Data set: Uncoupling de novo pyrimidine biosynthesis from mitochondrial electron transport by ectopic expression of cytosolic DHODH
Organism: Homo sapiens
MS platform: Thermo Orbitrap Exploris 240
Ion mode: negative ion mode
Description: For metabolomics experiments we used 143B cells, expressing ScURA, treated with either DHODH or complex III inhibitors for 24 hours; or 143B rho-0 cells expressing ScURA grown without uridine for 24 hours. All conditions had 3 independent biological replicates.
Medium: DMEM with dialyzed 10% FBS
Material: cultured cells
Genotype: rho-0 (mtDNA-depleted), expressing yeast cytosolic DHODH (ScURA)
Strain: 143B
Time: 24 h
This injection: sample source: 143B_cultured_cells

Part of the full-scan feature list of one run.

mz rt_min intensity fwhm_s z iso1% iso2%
68.089 14.55 5.9e5 13 - - -
686.277 14.55 5.2e5 13 - - -
825.227 14.55 4.7e5 15 - - -
320.885 14.55 4.2e5 12 - - -
590.814 14.55 4.2e5 16 - - -
124.002 14.55 3.3e5 15 - - -
404.869 14.55 3.3e5 13 - - -
454.351 14.55 3.3e5 11 - - -
558.795 14.55 3.0e5 14 - - -
91.637 14.55 2.3e5 9 - - -
73.976 14.55 1.9e5 8 - - -
683.440 14.57 1.3e6 10 - - -
754.082 14.57 1.1e6 9 - - -
802.737 14.57 9.0e5 19 - - -
877.707 14.57 8.5e5 8 - - -
707.770 14.57 7.1e5 11 - - -
792.241 14.57 6.9e5 6 - - -
560.316 14.57 6.5e5 9 - - -
185.971 14.57 6.2e5 11 - - -
342.895 14.57 6.1e5 14 - - -
739.259 14.57 5.6e5 14 2 91 -
749.760 14.57 5.4e5 11 - - -
643.796 14.57 4.1e5 11 - - -
789.738 14.57 3.9e5 17 - - -
642.777 14.57 3.5e5 16 - - -
842.046 14.57 2.9e5 9 - - -
704.106 14.57 2.8e5 7 - - -
255.237 14.57 2.8e5 4 - - -
246.898 14.57 2.5e5 11 - - -
157.123 14.57 2.4e5 31 - - -
246.942 14.58 1.3e6 11 - - -
732.092 14.58 1.1e6 17 - - -
652.789 14.58 9.6e5 13 - - -
696.775 14.58 4.6e5 14 - - -
754.417 14.58 4.1e5 14 - - -
813.734 14.58 3.7e5 17 - - -
60.759 14.58 3.5e5 13 - - -
82.975 14.58 2.8e5 17 - - -
838.724 14.58 2.8e5 6 - - -
124.972 14.58 2.7e5 19 - - -
180.926 14.58 2.6e5 17 - - -
83.725 14.58 2.5e5 8 - - -
82.975 14.58 2.1e5 10 - - -
76.198 14.58 1.6e5 8 - - -
348.387 14.60 1.3e6 13 - - -
838.056 14.60 9.1e5 9 - - -
164.964 14.60 8.6e5 18 - - -
270.929 14.60 5.5e5 11 - - -
354.892 14.60 4.1e5 12 - - -
183.984 14.60 3.6e5 8 - - -
817.398 14.60 3.5e5 11 - - -
100.218 14.60 2.9e5 8 - - -
102.990 14.60 2.6e5 20 - - -
315.402 14.60 2.2e5 9 - - -
236.931 14.62 1.4e6 28 - - -
441.863 14.62 1.2e6 11 - - -
654.788 14.62 1.1e6 14 - - -
272.922 14.62 9.7e5 14 - - -
633.294 14.62 8.1e5 13 2 61 -
430.849 14.62 7.9e5 27 - - -
145.984 14.62 6.2e5 17 - - -
218.921 14.62 6.2e5 28 - - -
313.918 14.62 6.2e5 15 - - -
508.836 14.62 5.1e5 12 - - -
772.244 14.62 4.7e5 18 2 79 -
655.289 14.62 3.8e5 6 - - -
897.703 14.62 3.8e5 20 - - -
826.730 14.62 2.8e5 8 - - -
420.864 14.62 2.3e5 4 - - -
613.298 14.63 1.0e6 12 2 117 -
295.405 14.63 6.6e5 11 - - -
378.885 14.63 3.7e5 15 - - -
208.954 14.63 3.4e5 15 - - -
864.717 14.63 3.0e5 6 - - -
845.223 14.63 2.8e5 8 - - -
580.813 14.63 2.7e5 19 - - -
855.376 14.63 1.9e5 5 - - -
228.924 14.65 5.9e5 14 - - -
100.002 14.65 5.1e5 15 - - -
774.750 14.65 3.4e5 7 - - -
866.716 14.65 2.5e5 7 - - -
719.763 14.66 5.9e5 17 - - -
860.381 14.66 2.3e5 7 - - -
749.413 14.68 3.4e5 6 - - -
620.784 14.69 6.7e5 6 - - -
779.730 14.69 4.9e5 8 - - -
724.085 14.69 2.3e5 8 - - -
487.818 14.69 1.6e5 7 - - -
375.868 14.71 1.2e6 7 - - -
746.743 14.71 5.0e5 8 - - -
832.712 14.71 2.3e5 5 - - -
726.747 14.72 7.5e5 8 - - -
673.766 14.72 7.3e5 5 - - -
567.801 14.72 6.3e5 7 - - -
734.735 14.72 5.8e5 7 - - -
693.762 14.72 5.6e5 7 - - -
640.780 14.72 5.2e5 8 - - -
587.797 14.72 4.6e5 6 - - -
799.725 14.72 4.2e5 6 - - -
342.882 14.72 3.4e5 5 - - -
434.836 14.72 2.8e5 7 - - -
807.713 14.72 2.0e5 6 - - -
458.832 14.72 1.6e5 6 - - -
98.967 14.72 1.5e5 17 - - -
628.770 14.74 1.2e6 7 - - -
840.699 14.74 6.3e5 8 - - -
648.767 14.74 4.5e5 5 - - -
461.836 14.74 3.6e5 6 - - -
575.788 14.74 2.5e5 4 - - -
595.784 14.74 2.3e5 6 - - -
115.076 14.74 1.4e5 19 - - -
522.806 14.76 1.3e6 7 - - -
562.798 14.76 8.5e5 8 - - -
363.859 14.76 7.4e5 6 - - -
681.753 14.76 4.2e5 7 - - -
500.824 14.76 3.8e5 5 - - -
226.864 14.76 3.8e5 6 - - -
856.673 14.76 3.5e5 6 - - -
742.722 14.76 3.3e5 4 - - -
701.749 14.76 3.0e5 4 - - -
754.731 14.76 2.6e5 6 - - -
656.753 14.76 2.5e5 5 - - -
380.851 14.76 2.0e5 7 - - -
795.703 14.76 1.5e5 6 - - -
284.898 14.77 5.6e5 9 - - -
636.757 14.77 5.1e5 4 - - -
383.855 14.77 4.8e5 6 - - -
180.932 14.77 3.6e5 11 - - -
328.888 14.77 3.4e5 8 - - -
750.708 14.77 3.3e5 6 - - -
352.867 14.77 3.3e5 7 - - -
486.815 14.77 2.0e5 7 - - -
538.780 14.79 7.3e5 6 - - -
644.744 14.79 5.5e5 7 - - -
424.828 14.79 4.8e5 7 - - -
578.772 14.79 4.6e5 7 - - -
611.758 14.79 3.2e5 5 - - -
157.087 14.79 2.6e5 13 - - -
288.896 14.79 1.5e5 7 - - -
472.808 14.80 9.1e5 7 - - -
246.904 14.80 7.5e5 9 - - -
488.782 14.80 7.2e5 6 - - -
140.940 14.80 3.3e5 10 - - -
340.858 14.80 2.9e5 7 - - -
434.813 14.80 2.5e5 6 - - -
782.657 14.80 2.3e5 4 - - -
493.785 14.80 1.7e5 5 - - -
234.936 14.80 1.4e5 6 - - -
660.718 14.82 4.9e5 5 - - -
222.924 14.82 3.9e5 8 - - -
607.736 14.82 3.8e5 3 - - -
676.692 14.82 3.6e5 4 - - -
368.842 14.82 3.6e5 7 - - -
594.747 14.82 3.2e5 6 - - -
344.861 14.82 2.6e5 10 - - -
200.942 14.83 1.4e6 14 - - -
448.789 14.83 1.4e6 7 - - -
328.850 14.83 5.2e5 6 - - -
554.754 14.83 5.1e5 7 - - -
450.787 14.83 2.8e5 13 - - -
440.802 14.83 2.7e5 6 - - -
532.772 14.83 2.4e5 8 - - -
165.041 14.83 1.6e5 19 - - -
379.833 14.83 1.4e5 6 - - -
156.952 14.85 1.4e6 14 - - -
382.817 14.85 1.1e6 17 - - -
194.908 14.85 7.8e5 12 - - -
97.984 14.85 4.1e5 15 - - -
504.756 14.85 4.1e5 14 - - -
570.728 14.85 3.9e5 8 - - -
234.894 14.85 3.9e5 13 - - -
384.815 14.85 3.4e5 6 - - -
466.761 14.85 2.9e5 11 - - -
252.905 14.85 2.8e5 13 - - -
610.720 14.85 2.5e5 6 - - -
478.771 14.85 2.0e5 26 - - -
84.009 14.85 1.9e5 21 - - -
426.807 14.85 1.8e5 10 - - -
161.958 14.85 1.2e5 10 - - -
464.763 14.86 1.2e6 16 - - -
290.861 14.86 3.3e5 22 - - -
304.870 14.86 2.6e5 10 - - -
117.019 14.86 2.0e5 7 - - -
548.746 14.86 1.9e5 21 - - -
398.791 14.88 8.8e5 13 - - -
320.844 14.88 5.9e5 12 - - -
184.929 14.88 2.4e5 12 - - -
200.903 14.88 2.2e5 12 - - -
442.781 14.88 1.8e5 8 - - -
214.911 14.88 1.7e5 9 - - -
360.835 14.88 1.5e5 7 - - -
404.825 14.88 1.5e5 10 - - -
271.228 14.88 1.1e5 6 - - -
358.799 14.89 1.0e6 12 - - -
118.958 14.89 6.7e5 9 - - -
278.852 14.89 6.2e5 10 - - -
344.823 14.89 4.2e5 12 - - -
520.730 14.89 3.8e5 11 - - -
74.968 14.89 3.6e5 13 - - -
456.776 14.89 3.5e5 7 - - -
602.676 14.89 3.5e5 9 - - -
360.797 14.89 2.8e5 13 - - -
692.666 14.89 2.7e5 20 - - -
172.926 14.89 2.6e5 14 - - -
400.789 14.89 2.4e5 7 - - -
156.914 14.89 2.1e5 11 - - -
198.905 14.91 1.4e6 10 - - -
216.916 14.91 3.9e5 12 - - -
336.818 14.91 3.8e5 9 - - -
420.799 14.91 2.4e5 7 - - -
141.974 14.91 2.2e5 19 - - -
196.906 14.91 1.2e5 11 - - -
212.913 14.93 1.4e6 20 - - -
238.859 14.93 5.9e5 11 - - -
250.868 14.93 3.3e5 9 - - -
294.826 14.93 3.2e5 6 - - -
830.577 14.93 1.8e5 7 - - -
238.898 14.93 1.5e5 13 - - -
213.150 14.93 1.4e5 16 - - -
536.704 14.93 1.3e5 9 - - -
254.872 14.93 8.7e4 7 - - -
154.915 14.94 1.2e6 12 - - -
292.828 14.94 6.9e5 10 - - -
480.737 14.94 6.5e5 12 - - -
374.773 14.94 3.0e5 10 - - -
580.694 14.94 3.0e5 7 - - -
564.720 14.94 2.4e5 14 - - -
306.835 14.94 1.5e5 9 - - -
496.711 14.96 2.6e5 8 - - -
281.161 14.96 2.5e5 14 - - -
482.735 14.96 2.3e5 12 - - -
416.764 14.96 2.1e5 11 - - -
128.997 14.96 1.9e5 23 - - -
648.669 14.96 1.6e5 6 - - -
414.765 14.97 4.2e5 12 - - -
115.040 14.97 3.6e5 6 - - -
586.702 14.97 2.9e5 19 - - -
618.650 14.97 2.0e5 7 - - -
458.755 14.97 1.6e5 8 - - -
260.906 14.97 1.2e5 7 - - -
88.040 14.97 1.2e5 14 - - -
85.030 14.99 2.5e5 18 - - -
372.806 14.99 2.1e5 9 - - -
506.754 14.99 1.4e5 10 - - -
61.000 15.00 5.2e5 10 - - -
162.948 15.00 3.3e5 20 - - -
162.982 15.00 1.9e5 8 - - -
174.954 15.00 1.7e5 23 - - -
193.108 15.00 1.3e5 10 - - -
224.166 15.02 2.5e5 27 - - -
374.843 15.04 1.1e5 7 - - -
162.960 15.05 1.4e6 4 - - -
185.155 15.07 1.8e5 27 - - -
255.224 15.08 1.8e5 13 - - -
356.832 15.08 1.7e5 4 - - -
396.825 15.10 2.8e5 13 - - -
235.121 15.10 1.6e5 17 - - -
271.228 15.11 1.6e5 14 - - -
474.771 15.11 1.5e5 10 - - -
102.056 15.11 1.4e5 8 - - -
440.802 15.11 1.2e5 9 - - -
90.971 15.11 1.2e5 6 - - -
234.936 15.11 1.1e5 8 - - -
554.754 15.13 2.4e5 15 - - -
600.709 15.15 1.9e5 11 - - -
199.134 15.15 1.8e5 13 - - -
492.766 15.15 1.7e5 9 - - -
519.766 15.15 1.3e5 10 - - -
129.092 15.15 9.4e4 9 - - -
310.878 15.16 9.7e5 21 - - -
584.735 15.16 1.9e5 17 - - -
60.975 15.16 1.2e5 9 - - -
450.810 15.18 2.9e5 21 - - -
538.780 15.18 2.8e5 19 - - -
590.743 15.18 2.6e5 11 - - -
578.772 15.18 2.0e5 9 - - -
371.846 15.18 1.9e5 9 - - -
213.186 15.18 1.8e5 11 - - -
478.793 15.18 1.4e5 6 - - -
216.925 15.18 1.0e5 11 - - -
88.040 15.18 8.6e4 9 - - -
432.815 15.19 9.4e5 13 - - -
472.808 15.19 3.6e5 16 - - -
89.043 15.19 1.7e5 36 - - -
199.000 15.19 1.7e5 24 - - -
383.855 15.19 1.7e5 7 - - -
409.837 15.21 3.6e5 19 - - -
424.828 15.21 2.8e5 8 - - -
628.770 15.21 1.9e5 11 - - -
527.753 15.21 1.5e5 9 - - -
661.719 15.21 1.4e5 6 - - -
270.216 15.21 1.2e5 5 - - -
416.841 15.22 9.2e5 13 - - -
503.792 15.22 3.1e5 17 - - -
470.806 15.22 2.9e5 5 - - -
458.797 15.22 2.8e5 7 - - -
462.819 15.24 2.6e5 17 - - -
476.792 15.24 2.0e5 23 - - -
454.832 15.24 2.0e5 11 - - -
228.932 15.26 1.2e6 24 - - -
60.999 15.26 6.6e5 4 - - -
522.806 15.26 2.8e5 9 - - -
562.798 15.26 2.3e5 7 - - -
696.707 15.26 2.1e5 10 - - -
102.056 15.26 1.4e5 9 - - -
116.929 15.27 1.0e6 7 - - -
350.869 15.27 7.6e5 16 - - -
194.906 15.27 5.0e5 8 - - -
456.834 15.27 4.4e5 18 - - -
434.836 15.27 3.6e5 13 - - -
61.005 15.27 2.0e5 18 - - -
506.832 15.27 1.7e5 9 - - -
496.788 15.27 1.4e5 9 - - -
165.041 15.27 1.4e5 10 - - -
60.986 15.29 5.5e5 8 - - -
442.823 15.29 3.5e5 15 - - -
495.805 15.29 3.3e5 14 - - -
407.835 15.29 2.7e5 23 - - -
375.868 15.29 2.7e5 7 - - -
417.824 15.29 2.1e5 13 - - -
393.863 15.29 2.0e5 10 - - -
98.967 15.29 1.8e5 5 - - -
235.122 15.29 1.4e5 6 - - -
400.867 15.30 5.9e5 16 - - -
268.924 15.30 3.5e5 17 - - -
355.872 15.30 3.3e5 11 - - -
521.787 15.30 3.0e5 7 - - -
644.744 15.30 2.3e5 14 - - -
320.886 15.30 1.4e5 8 - - -
549.770 15.30 1.2e5 6 - - -
249.885 15.30 1.0e5 7 - - -
401.850 15.32 3.8e5 8 - - -
440.860 15.32 3.1e5 12 - - -
408.854 15.32 2.6e5 13 - - -
346.866 15.32 2.4e5 9 - - -
396.845 15.32 2.1e5 10 - - -
143.108 15.32 1.5e5 36 - - -
156.946 15.34 9.7e5 35 - - -
258.913 15.34 8.1e5 43 - - -
294.904 15.34 6.1e5 13 - - -
486.815 15.34 4.2e5 18 1 40 -
83.025 15.34 3.8e5 9 - - -
468.805 15.34 3.1e5 10 - - -
312.914 15.34 3.1e5 8 - - -
206.950 15.34 2.7e5 15 - - -
480.814 15.34 2.6e5 14 - - -
109.041 15.34 2.1e5 12 - - -
84.009 15.34 1.9e5 10 - - -
115.077 15.34 1.5e5 25 - - -
426.849 15.34 1.1e5 8 - - -
500.823 15.34 1.1e5 8 - - -
334.896 15.35 6.2e5 22 - - -
188.939 15.35 4.7e5 21 - - -
574.769 15.35 2.8e5 13 - - -
381.854 15.35 2.7e5 15 - - -
94.991 15.35 2.3e5 21 - - -
680.734 15.35 1.8e5 9 - - -
157.087 15.35 1.7e5 16 - - -
347.885 15.35 1.6e5 11 - - -
558.795 15.35 1.3e5 9 - - -
364.877 15.37 4.3e5 16 - - -
470.841 15.37 2.8e5 15 - - -
342.895 15.37 2.6e5 27 - - -
502.789 15.37 2.4e5 22 - - -
363.859 15.37 2.2e5 18 - - -
541.783 15.37 2.0e5 12 - - -
431.831 15.37 1.4e5 18 - - -
400.844 15.37 1.2e5 9 - - -
438.848 15.38 3.2e5 25 - - -
430.849 15.38 3.1e5 21 - - -
460.818 15.38 2.7e5 18 - - -
218.921 15.38 2.7e5 22 - - -
324.885 15.38 2.4e5 20 - - -
536.813 15.38 2.2e5 16 - - -
166.994 15.38 1.4e5 12 - - -
528.791 15.38 1.1e5 8 - - -
226.863 15.40 4.2e5 46 - - -
552.787 15.40 2.9e5 22 - - -
415.822 15.40 2.3e5 24 - - -
285.271 15.40 2.0e5 33 - - -
171.066 15.40 1.3e5 9 - - -
88.040 15.40 1.0e5 11 - - -
61.005 15.41 2.4e5 27 - - -
340.881 15.41 1.9e5 12 - - -
298.906 15.43 2.4e5 25 - - -
420.841 15.43 1.6e5 7 - - -
435.818 15.43 1.5e5 10 - - -
354.853 15.45 1.6e5 19 - - -
658.751 15.45 1.4e5 7 - - -
213.186 15.45 1.2e5 9 - - -
348.868 15.45 1.1e5 18 - - -
199.000 15.46 1.5e5 13 - - -
236.931 15.48 7.2e5 58 - - -
61.997 15.48 6.6e5 7 - - -
462.797 15.48 2.2e5 22 - - -
494.814 15.48 2.2e5 23 - - -
255.224 15.48 1.6e5 17 - - -
539.781 15.48 1.5e5 9 - - -
446.823 15.49 3.9e5 37 - - -
568.761 15.49 2.0e5 30 - - -
